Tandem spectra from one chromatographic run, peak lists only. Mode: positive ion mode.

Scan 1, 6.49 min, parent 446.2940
Product m/z | 275.152 | 293.207 | 305.159 | 346.230 | 346.242 | 349.255 | 364.240 | 364.255 | 364.271 | 365.271 | 366.256 | 372.207 | 407.004 | 408.817
Abund | 19 | 22 | 19 | 39 | 21 | 18 | 48 | 100 | 51 | 19 | 18 | 17 | 21 | 37

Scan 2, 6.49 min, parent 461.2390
Product m/z | 114.097 | 189.056 | 192.191 | 202.067 | 207.066 | 207.077 | 208.069 | 219.102 | 265.108 | 266.110 | 371.189 | 389.257 | 417.856 | 420.276
Abund | 5 | 6 | 7 | 4 | 23 | 8 | 7 | 4 | 100 | 13 | 4 | 4 | 5 | 4

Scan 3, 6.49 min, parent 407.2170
Product m/z | 107.088 | 121.104 | 126.129 | 171.117 | 177.093 | 214.130 | 221.113 | 248.227 | 264.097 | 293.272 | 303.163 | 347.191 | 349.196 | 367.105
Abund | 92 | 79 | 66 | 74 | 61 | 100 | 67 | 68 | 88 | 57 | 84 | 55 | 90 | 64

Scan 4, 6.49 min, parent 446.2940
Product m/z | 137.073 | 149.030 | 159.115 | 168.103 | 275.125 | 285.128 | 346.228 | 346.246 | 364.250 | 364.264 | 385.254 | 416.195 | 428.320 | 429.240
Abund | 72 | 49 | 67 | 42 | 40 | 78 | 100 | 70 | 95 | 45 | 41 | 44 | 49 | 62

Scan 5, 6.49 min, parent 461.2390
Product m/z | 100.112 | 149.025 | 207.068 | 229.051 | 237.073 | 265.108 | 266.110 | 266.121 | 268.714 | 391.201 | 401.234 | 427.220 | 443.208 | 444.254
Abund | 3 | 7 | 32 | 3 | 4 | 100 | 12 | 3 | 3 | 2 | 2 | 4 | 3 | 2

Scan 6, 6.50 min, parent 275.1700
Product m/z | 91.052 | 105.033 | 105.042 | 105.070 | 107.050 | 119.095 | 131.084 | 135.079 | 135.088 | 145.104 | 155.085 | 156.097 | 183.119 | 258.093
Abund | 24 | 47 | 27 | 41 | 50 | 24 | 35 | 100 | 21 | 21 | 37 | 27 | 36 | 49

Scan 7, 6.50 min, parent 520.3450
Product m/z | 189.096 | 189.170 | 225.057 | 229.054 | 265.109 | 265.132 | 317.214 | 337.111 | 338.172 | 341.119 | 389.269 | 396.207 | 397.285 | 409.323
Abund | 45 | 62 | 45 | 34 | 38 | 100 | 84 | 36 | 76 | 49 | 39 | 42 | 34 | 45

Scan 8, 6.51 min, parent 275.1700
Product m/z | 77.040 | 81.068 | 105.035 | 105.067 | 117.072 | 130.086 | 135.079 | 135.087 | 145.099 | 146.102 | 211.118 | 217.193 | 230.100 | 275.171
Abund | 15 | 19 | 29 | 32 | 43 | 29 | 71 | 100 | 16 | 22 | 17 | 20 | 18 | 28

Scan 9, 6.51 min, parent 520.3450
Product m/z | 139.083 | 159.122 | 228.109 | 265.112 | 317.228 | 327.209 | 333.228 | 342.176 | 375.296 | 391.201 | 408.196 | 469.396 | 502.129 | 502.367
Abund | 58 | 42 | 42 | 100 | 58 | 43 | 48 | 60 | 44 | 58 | 48 | 52 | 47 | 74

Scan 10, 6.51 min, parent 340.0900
Product m/z | 109.100 | 133.065 | 149.031 | 161.059 | 162.063 | 193.200 | 198.149 | 211.951 | 259.180 | 276.247 | 286.099 | 294.110 | 295.137 | 297.027
Abund | 4 | 19 | 7 | 100 | 7 | 4 | 6 | 5 | 11 | 5 | 5 | 7 | 6 | 5

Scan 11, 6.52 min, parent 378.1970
Product m/z | 99.062 | 114.091 | 154.130 | 173.101 | 201.061 | 202.169 | 236.197 | 261.148 | 279.146 | 316.251 | 360.221 | 360.247 | 360.260 | 360.289
Abund | 10 | 15 | 10 | 17 | 9 | 13 | 13 | 17 | 11 | 17 | 100 | 12 | 11 | 14

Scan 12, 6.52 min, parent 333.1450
Product m/z | 149.108 | 151.124 | 163.124 | 163.131 | 164.133 | 171.117 | 173.013 | 234.034 | 247.180 | 252.100 | 292.192 | 315.211 | 315.243 | 316.236
Abund | 16 | 30 | 46 | 34 | 24 | 18 | 18 | 16 | 19 | 18 | 30 | 23 | 100 | 31

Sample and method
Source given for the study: cover crops
Study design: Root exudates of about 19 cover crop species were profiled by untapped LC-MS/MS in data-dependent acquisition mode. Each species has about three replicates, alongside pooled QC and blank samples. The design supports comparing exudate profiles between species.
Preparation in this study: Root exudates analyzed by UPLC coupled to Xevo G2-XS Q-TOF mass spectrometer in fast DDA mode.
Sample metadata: material: root exudate
Title: CoverCrop RootExudates LCMS/MS DDA
